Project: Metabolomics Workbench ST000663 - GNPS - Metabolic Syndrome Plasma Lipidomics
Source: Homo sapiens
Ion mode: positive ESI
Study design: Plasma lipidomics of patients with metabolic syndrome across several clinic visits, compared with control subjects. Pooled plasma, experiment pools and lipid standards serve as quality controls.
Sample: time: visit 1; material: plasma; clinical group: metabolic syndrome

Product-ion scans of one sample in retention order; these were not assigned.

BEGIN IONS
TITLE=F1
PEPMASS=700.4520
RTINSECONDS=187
184.0724 13
517.3837 11
641.3760 14
659.2809 1
659.3064 1
698.2004 1
700.4490 100
END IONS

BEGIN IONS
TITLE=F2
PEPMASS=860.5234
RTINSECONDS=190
184.0726 15
677.4900 3
758.5005 2
801.4992 2
824.5027 72
842.5256 14
857.7722 2
860.5344 100
END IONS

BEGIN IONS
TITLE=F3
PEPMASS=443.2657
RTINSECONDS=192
184.0731 5
309.2136 72
323.2254 100
323.2601 5
327.2196 33
341.2070 4
341.2393 38
359.2490 3
383.2521 33
401.2589 8
443.2716 62
END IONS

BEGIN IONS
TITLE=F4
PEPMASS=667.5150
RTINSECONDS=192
184.0740 5
185.0781 1
186.0746 1
309.2090 23
309.2449 1
323.2254 29
327.2216 10
341.2358 13
359.2473 2
367.3026 1
383.2477 7
538.1878 1
607.4991 16
625.5143 4
649.3591 1
649.5114 2
665.2834 1
665.3671 1
667.5143 100
END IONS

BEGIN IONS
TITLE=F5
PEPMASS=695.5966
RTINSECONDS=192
351.3074 100
580.5353 2
635.4503 7
695.5994 25
END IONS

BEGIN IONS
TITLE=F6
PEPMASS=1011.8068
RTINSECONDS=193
309.2092 4
327.2189 2
383.2482 2
635.4915 2
653.5009 3
667.5161 100
685.5242 4
727.5374 13
951.7878 4
1011.8085 73
END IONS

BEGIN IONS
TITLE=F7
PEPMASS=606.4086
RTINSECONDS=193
184.0729 33
195.0671 1
215.0898 2
261.0870 3
389.1608 9
390.1682 7
392.2996 2
407.1657 1
433.7422 14
433.7643 1
434.2487 10
465.3633 3
478.3286 14
606.4065 100
END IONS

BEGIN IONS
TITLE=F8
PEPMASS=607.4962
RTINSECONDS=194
165.0899 9
184.0744 62
185.0767 15
323.2310 100
341.2328 52
359.2510 11
373.1648 11
391.1570 7
431.3781 24
434.7508 39
435.2567 15
478.3324 61
479.3283 12
479.3423 9
607.4983 47
END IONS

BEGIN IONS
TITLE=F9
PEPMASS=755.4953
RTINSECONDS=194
184.0713 10
219.1690 1
486.2420 1
486.2701 1
626.3152 1
664.3433 2
737.4637 1
738.4882 1
753.0604 2
755.4913 100
END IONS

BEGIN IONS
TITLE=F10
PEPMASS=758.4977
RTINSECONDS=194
184.0735 11
219.1669 1
413.2631 4
414.2580 1
414.2700 1
425.2392 1
478.3278 1
503.1065 1
575.3757 1
575.4213 1
681.2943 1
698.3936 3
699.3997 1
714.4523 1
714.5140 1
740.4830 5
758.4946 100
END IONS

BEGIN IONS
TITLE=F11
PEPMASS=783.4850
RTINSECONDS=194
184.0699 82
439.2126 9
439.2408 35
665.4350 11
665.4720 83
724.4399 100
765.4856 11
766.5226 23
END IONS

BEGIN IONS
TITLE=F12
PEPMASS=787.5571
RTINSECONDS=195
184.0733 12
309.2083 18
327.2198 9
383.2474 12
401.2557 5
443.2676 100
461.2754 7
635.4967 8
653.4991 9
667.5154 29
727.4529 2
727.5370 46
769.5211 5
END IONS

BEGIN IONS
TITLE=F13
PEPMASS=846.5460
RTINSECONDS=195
184.0722 13
496.3405 1
550.3502 1
646.4089 1
728.4476 7
786.4969 1
787.4016 1
788.5371 1
792.4928 1
810.5079 1
810.5314 2
828.5314 13
829.3414 3
829.5490 2
843.8583 1
846.5424 100
END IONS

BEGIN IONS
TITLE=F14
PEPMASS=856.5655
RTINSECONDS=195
184.0724 10
672.4818 1
673.4934 2
796.4484 1
796.4763 1
797.4901 4
820.5225 1
820.5607 1
838.4894 1
838.5540 11
853.8564 1
856.5574 100
END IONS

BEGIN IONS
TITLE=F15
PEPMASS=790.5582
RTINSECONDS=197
184.0733 19
446.2540 1
754.5250 1
772.5444 25
790.5549 100
END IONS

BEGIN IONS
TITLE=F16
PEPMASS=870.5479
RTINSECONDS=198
125.0008 1
184.0733 13
669.4645 1
714.4269 1
775.4664 3
793.4815 2
811.4772 5
812.5586 1
830.5618 1
834.5148 3
834.5624 1
852.5482 20
852.5986 1
853.5816 1
870.5444 100
END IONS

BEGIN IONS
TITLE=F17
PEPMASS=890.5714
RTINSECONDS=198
184.0722 9
185.0754 1
652.4217 1
746.4628 1
758.4864 1
760.4690 1
820.5397 1
830.5224 1
830.5564 1
836.5284 2
836.5760 1
852.5303 1
854.5478 15
854.6068 1
855.5394 1
872.5618 10
873.5305 1
873.5621 1
890.5717 100
END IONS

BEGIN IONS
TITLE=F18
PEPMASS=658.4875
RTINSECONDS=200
95.0850 1
121.1079 1
125.0961 3
213.1083 7
227.1310 10
284.1775 1
313.2752 4
367.2109 20
385.2214 33
453.3578 9
467.3677 18
467.3861 5
469.3496 20
475.1274 2
483.3542 5
483.3722 9
483.3906 3
517.3903 15
599.3271 4
616.3766 1
623.4514 56
640.4208 2
641.3962 2
641.4394 7
658.4836 100
END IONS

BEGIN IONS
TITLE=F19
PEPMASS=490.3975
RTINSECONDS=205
59.0621 10
83.0877 4
100.1131 18
138.0512 5
166.0501 30
224.0784 5
237.1643 18
371.2489 5
412.3163 4
430.3189 3
432.3467 80
473.1421 4
490.3956 100
END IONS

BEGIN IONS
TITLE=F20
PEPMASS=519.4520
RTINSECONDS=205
59.0658 4
88.1126 29
138.0516 14
166.0498 78
168.0616 8
184.0747 15
400.2621 8
413.2698 8
422.3583 4
432.3350 29
432.3497 100
432.3762 12
501.3831 13
519.4539 54
END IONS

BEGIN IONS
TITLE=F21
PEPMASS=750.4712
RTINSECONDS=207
184.0734 8
343.1522 5
548.1729 1
567.4003 22
567.4240 3
591.3547 3
619.0190 1
646.3663 1
691.3889 29
750.4698 100
END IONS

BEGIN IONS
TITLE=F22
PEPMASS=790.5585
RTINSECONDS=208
184.0726 23
772.5433 36
790.5533 100
END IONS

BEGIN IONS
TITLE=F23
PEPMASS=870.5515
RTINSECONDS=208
184.0731 11
524.3574 1
793.4478 1
811.4827 1
834.5260 1
834.5640 1
852.5352 11
852.5954 1
870.5413 100
END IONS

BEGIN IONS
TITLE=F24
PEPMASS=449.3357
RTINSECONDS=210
59.0628 100
184.0738 8
413.3391 9
449.3370 98
END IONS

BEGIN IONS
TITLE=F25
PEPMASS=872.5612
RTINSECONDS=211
184.0727 11
185.0704 1
524.3705 1
814.5522 1
836.5309 2
836.5631 2
854.5477 12
869.7518 1
872.5586 100
END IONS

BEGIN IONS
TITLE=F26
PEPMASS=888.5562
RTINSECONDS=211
184.0724 11
391.2756 1
463.3654 1
622.4097 1
646.4413 1
662.4303 2
674.4379 6
688.3952 1
688.4477 2
716.4404 1
717.4438 1
717.4672 1
732.4567 1
786.5093 1
828.5193 2
852.5336 15
870.5459 11
871.4553 1
888.5536 100
END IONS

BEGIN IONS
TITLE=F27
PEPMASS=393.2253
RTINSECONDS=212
57.0692 3
71.0855 10
113.1301 14
149.0226 100
150.0264 71
151.0301 40
167.0295 22
168.0374 7
169.0359 9
184.0740 17
261.1476 11
280.1559 21
281.1631 6
290.2181 26
END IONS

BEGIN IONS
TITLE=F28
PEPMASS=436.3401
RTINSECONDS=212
149.0245 37
184.0767 30
271.9327 9
271.9688 5
279.1493 5
365.1699 5
391.2830 49
436.3382 100
END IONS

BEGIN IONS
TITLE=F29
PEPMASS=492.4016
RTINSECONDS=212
102.1282 69
184.0757 8
251.0451 32
269.1530 8
307.1074 48
325.2209 5
363.1715 100
369.0191 5
411.0813 5
419.2343 45
432.2634 4
457.3201 4
462.2408 4
475.2959 64
475.3312 10
492.4027 25
END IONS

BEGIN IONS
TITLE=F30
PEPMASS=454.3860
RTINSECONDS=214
81.0682 4
93.0701 4
95.0857 3
97.0632 2
121.0971 2
149.0215 16
153.0853 5
159.1200 4
184.0790 6
261.2273 7
301.1325 10
401.3399 13
413.2614 100
419.3474 2
419.3653 10
437.3600 11
END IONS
